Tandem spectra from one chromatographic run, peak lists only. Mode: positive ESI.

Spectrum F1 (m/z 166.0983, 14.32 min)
83.060; 6
108.904; 8
121.973; 6
124.086; 40
125.086; 16
125.106; 10
148.086; 7
149.077; 6
151.014; 5
166.098; 100

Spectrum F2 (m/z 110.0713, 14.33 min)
97.010; 39
110.069; 100

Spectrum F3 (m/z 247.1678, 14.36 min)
80.950; 20
124.068; 12
124.088; 72
133.073; 8
135.972; 10
148.084; 15
164.948; 13
175.952; 9
185.894; 10
189.114; 25
190.135; 7
201.103; 10
204.096; 10
236.896; 7
247.169; 100

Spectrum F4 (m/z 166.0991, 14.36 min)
83.062; 7
107.068; 8
120.079; 5
121.067; 6
124.039; 8
124.088; 31
125.082; 6
138.131; 9
148.092; 11
149.081; 8
166.101; 100

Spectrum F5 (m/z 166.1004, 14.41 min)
80.959; 8
82.945; 5
83.068; 5
98.060; 7
106.024; 4
123.092; 6
124.085; 45
125.077; 10
126.081; 7
136.088; 7
146.963; 8
147.093; 7
151.015; 7
166.100; 100

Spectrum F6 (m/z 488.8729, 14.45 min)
90.977; 12
107.970; 8
115.964; 8
138.904; 7
150.998; 7
158.970; 21
178.061; 8
186.024; 8
190.903; 7
216.921; 53
217.083; 10
218.919; 17
226.915; 8
226.952; 100
236.010; 10
251.008; 13
301.806; 10
303.054; 8
312.952; 7
319.038; 9
322.870; 7
336.969; 9
352.785; 9
352.898; 25
420.879; 7
450.047; 8
486.347; 24
487.319; 50

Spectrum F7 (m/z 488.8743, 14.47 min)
82.942; 8
90.977; 45
107.965; 7
138.907; 7
148.939; 12
156.949; 7
158.962; 40
188.911; 9
216.880; 8
216.925; 58
220.992; 10
226.951; 100
227.956; 7
239.149; 8
243.836; 9
254.833; 11
268.842; 7
320.802; 9
352.805; 15
352.899; 55
354.899; 19
362.922; 18
370.788; 7
420.884; 31
439.427; 6
449.901; 9
486.319; 9
487.323; 42

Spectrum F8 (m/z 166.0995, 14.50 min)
81.049; 7
83.058; 6
84.060; 10
109.074; 25
119.976; 6
124.087; 75
125.070; 7
125.102; 7
148.090; 19
149.069; 10
166.097; 100

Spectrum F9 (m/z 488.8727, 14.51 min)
80.949; 29
90.978; 56
158.965; 61
162.995; 31
184.888; 23
216.920; 100
226.920; 28
226.952; 95
227.953; 13
230.808; 10
257.106; 16
264.854; 13
284.924; 13
287.164; 15
292.104; 11
302.822; 13
320.205; 13
326.879; 11
346.945; 10
349.121; 16
352.875; 10
360.921; 11
364.930; 13
420.876; 10
422.855; 12
451.997; 13
460.025; 14
487.307; 41

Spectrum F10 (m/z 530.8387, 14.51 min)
90.976; 36
132.980; 5
135.001; 11
142.943; 7
151.006; 7
158.965; 42
160.965; 5
176.975; 5
179.935; 6
184.891; 6
185.828; 7
200.953; 5
202.021; 6
226.950; 100
255.985; 6
265.006; 6
270.985; 8
294.930; 6
295.980; 5
326.911; 9
344.859; 6
362.926; 16
362.953; 9
364.130; 5
392.876; 5
393.010; 5
415.013; 5
447.230; 5

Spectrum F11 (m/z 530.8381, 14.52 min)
80.947; 5
82.945; 4
158.964; 20
192.947; 5
201.018; 4
202.010; 4
216.917; 6
226.953; 100
243.941; 6
245.846; 4
250.864; 4
267.062; 4
298.977; 6
302.831; 4
313.825; 4
315.973; 3
318.800; 5
320.971; 4
326.892; 5
332.771; 3
358.940; 4
362.932; 11
363.863; 4
392.801; 5
394.887; 5
460.994; 4
461.029; 3
528.986; 4

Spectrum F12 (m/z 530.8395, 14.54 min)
90.975; 5
91.981; 4
140.971; 3
158.940; 5
158.964; 21
190.023; 5
191.026; 4
200.947; 3
202.022; 3
202.955; 4
216.929; 3
218.936; 4
226.952; 100
227.954; 3
228.959; 3
233.909; 4
246.083; 3
326.897; 5
362.791; 4
362.912; 3
381.806; 6
392.858; 4
396.969; 4
460.853; 3
460.919; 3
461.963; 4
483.919; 4
486.268; 3

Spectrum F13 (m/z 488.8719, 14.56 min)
80.947; 25
82.945; 19
90.977; 38
158.966; 58
159.970; 12
162.998; 20
184.890; 14
185.893; 23
187.096; 10
200.953; 11
216.922; 100
218.936; 26
226.950; 100
295.944; 14
320.862; 10
352.806; 11
352.902; 44
354.903; 19
368.163; 12
394.287; 11
420.849; 12
420.883; 62
421.020; 14
422.876; 26
422.922; 13
441.890; 11
447.024; 12
487.320; 62

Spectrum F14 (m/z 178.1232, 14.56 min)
111.091; 7
119.049; 20
135.086; 7
138.908; 9
160.084; 8
176.160; 14
178.124; 100

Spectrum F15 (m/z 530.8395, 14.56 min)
90.977; 21
91.078; 5
151.010; 6
157.006; 6
158.964; 28
170.056; 6
184.888; 5
190.045; 5
190.923; 5
202.012; 5
216.927; 17
226.952; 100
227.950; 5
229.741; 6
235.934; 5
268.943; 7
269.979; 6
270.983; 8
274.800; 6
307.154; 5
308.823; 5
319.071; 5
326.879; 9
327.831; 6
362.927; 25
462.864; 7
471.790; 6
494.277; 5

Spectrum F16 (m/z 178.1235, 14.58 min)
123.053; 7
123.088; 7
178.125; 100

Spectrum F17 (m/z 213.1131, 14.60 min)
211.953; 7
212.121; 12
212.149; 8
213.114; 100
213.140; 8
213.167; 7

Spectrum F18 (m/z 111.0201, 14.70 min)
78.997; 6
87.005; 10
88.005; 47
96.008; 9
97.011; 100
98.106; 2
99.010; 4
99.051; 11
99.091; 4
99.915; 4
100.013; 25
106.015; 29
107.018; 13
109.020; 31

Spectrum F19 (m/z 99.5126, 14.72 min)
74.938; 4
78.998; 8
88.004; 32
88.038; 4
89.006; 4
92.929; 3
92.949; 2
96.011; 4
96.987; 5
97.010; 100
98.003; 5

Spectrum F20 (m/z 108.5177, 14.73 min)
87.004; 20
93.044; 8
97.009; 16
98.013; 100
99.888; 8
102.945; 5

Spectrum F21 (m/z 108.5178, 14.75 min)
88.005; 14
89.011; 17
91.003; 10
96.988; 10
97.011; 35
97.952; 9
98.014; 100
98.053; 12
98.950; 10
106.014; 7

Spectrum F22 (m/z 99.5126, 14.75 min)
78.999; 8
88.005; 30
89.003; 6
97.010; 100
98.011; 7

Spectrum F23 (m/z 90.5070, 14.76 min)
77.998; 3
78.999; 16
79.019; 7
88.004; 100
88.023; 15
88.078; 7
89.003; 10

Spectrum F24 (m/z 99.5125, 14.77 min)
74.939; 4
78.999; 4
87.005; 4
88.004; 45
89.000; 4
96.011; 2
97.010; 100
98.007; 11

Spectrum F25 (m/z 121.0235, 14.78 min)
78.913; 43
78.932; 52
88.027; 50
89.001; 56
91.964; 50
96.941; 65
97.030; 54
97.950; 37
100.013; 41
101.009; 67
101.859; 70
103.940; 46
105.043; 50
106.016; 50
109.021; 56
110.018; 100
111.020; 76
112.017; 37
114.982; 30
116.974; 31
118.018; 30
118.965; 33

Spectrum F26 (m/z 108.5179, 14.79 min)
77.005; 3
86.005; 24
87.004; 47
88.006; 10
89.949; 3
90.947; 3
92.948; 3
95.013; 32
96.010; 42
97.010; 4
98.014; 100
98.952; 3
99.012; 5
99.951; 3
100.012; 6
104.017; 3
106.023; 3

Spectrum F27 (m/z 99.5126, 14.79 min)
77.999; 4
78.999; 10
87.004; 39
88.005; 49
89.002; 13
92.949; 4
93.003; 2
96.009; 16
97.010; 100
98.009; 15

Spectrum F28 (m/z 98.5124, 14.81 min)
74.936; 3
77.999; 8
78.998; 6
86.007; 7
87.004; 100
88.004; 19
89.004; 4
90.946; 5
95.012; 6
95.031; 3
96.009; 54
97.010; 77

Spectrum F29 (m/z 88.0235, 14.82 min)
78.999; 10
85.926; 7
86.007; 100

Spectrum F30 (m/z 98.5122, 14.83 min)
77.998; 14
78.999; 4
82.996; 3
86.005; 6
86.941; 2
87.005; 100
88.004; 7
90.008; 4
90.947; 6
95.014; 3
96.009; 98
97.011; 17

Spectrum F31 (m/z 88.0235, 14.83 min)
74.932; 14
77.002; 16
79.016; 14
86.007; 100

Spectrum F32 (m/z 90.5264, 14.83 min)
78.000; 8
79.018; 7
87.004; 100
88.006; 8
88.024; 21

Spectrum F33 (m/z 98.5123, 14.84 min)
78.000; 9
85.987; 2
86.007; 5
87.004; 100
88.006; 2
88.954; 2
90.949; 5
95.012; 4
96.010; 74
97.009; 3

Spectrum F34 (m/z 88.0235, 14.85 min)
77.003; 16
78.001; 15
82.996; 17
86.007; 100

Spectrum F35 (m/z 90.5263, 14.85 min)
77.999; 10
79.018; 5
87.004; 100
88.005; 6
88.023; 15

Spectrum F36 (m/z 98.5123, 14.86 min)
77.999; 6
86.007; 10
87.004; 100
90.949; 5
96.009; 68
97.011; 4

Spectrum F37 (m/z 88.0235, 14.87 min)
74.937; 8
77.001; 11
77.998; 14
81.939; 5
81.999; 7
86.008; 100

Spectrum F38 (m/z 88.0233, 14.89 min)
74.938; 4
77.001; 19
77.997; 10
79.018; 3
81.016; 4
81.964; 4
81.993; 7
82.996; 4
86.006; 100

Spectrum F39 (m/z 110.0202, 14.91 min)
77.999; 13
82.997; 2
86.007; 13
87.004; 100
90.009; 2
95.012; 5
96.010; 55
97.009; 2
98.014; 4
99.013; 30
99.948; 5
105.015; 2
108.019; 3
110.020; 4

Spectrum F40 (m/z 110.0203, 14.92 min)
77.999; 11
86.006; 11
87.005; 100
95.011; 6
96.009; 56
97.010; 3
98.014; 7
99.013; 34
99.948; 5
105.014; 6
108.019; 3
110.021; 4

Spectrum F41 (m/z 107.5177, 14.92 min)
78.001; 61
86.005; 100
88.950; 22
93.018; 88
96.012; 62
97.010; 50
97.980; 55
99.936; 42
104.018; 58

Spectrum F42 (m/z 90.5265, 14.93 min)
77.999; 8
87.005; 100
88.006; 3
88.024; 3

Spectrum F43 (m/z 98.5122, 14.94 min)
77.999; 7
86.007; 11
87.004; 100
90.948; 5
95.012; 4
96.009; 79

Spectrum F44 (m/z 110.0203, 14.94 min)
77.999; 13
86.006; 8
87.004; 100
90.947; 3
95.012; 5
96.010; 59
97.010; 3
98.015; 3
99.014; 26
99.948; 4
105.015; 5

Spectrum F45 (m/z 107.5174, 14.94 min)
79.021; 22
80.993; 35
81.999; 28
86.008; 100
87.004; 42
88.004; 38
88.980; 45
89.961; 30
93.023; 32
95.011; 23
97.952; 23
98.015; 39
104.020; 27

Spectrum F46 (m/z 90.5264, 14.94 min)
77.999; 10
87.004; 100
88.004; 4
88.024; 4

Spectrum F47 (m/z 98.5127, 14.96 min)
77.999; 17
82.997; 3
86.007; 6
87.005; 100
88.005; 3
90.948; 3
96.010; 33
97.010; 4

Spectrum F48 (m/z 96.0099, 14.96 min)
75.010; 2
76.001; 2
77.999; 10
79.020; 3
82.999; 3
86.007; 41
87.004; 100
87.060; 3
87.079; 2
88.005; 3
88.957; 4
90.948; 10
92.902; 2
94.066; 2
96.010; 36

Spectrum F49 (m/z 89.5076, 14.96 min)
78.000; 9
86.007; 6
87.005; 100

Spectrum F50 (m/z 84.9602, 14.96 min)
81.935; 7
84.961; 100

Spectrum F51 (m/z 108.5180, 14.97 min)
77.999; 11
86.007; 7
87.005; 100
90.948; 7
95.011; 3
96.010; 42
99.948; 17
105.015; 3

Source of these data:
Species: Mus musculus
Instrument: maXis
Preparation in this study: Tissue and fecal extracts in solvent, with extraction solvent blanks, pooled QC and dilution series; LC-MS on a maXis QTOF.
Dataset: CalTech murine model autism study
Accession: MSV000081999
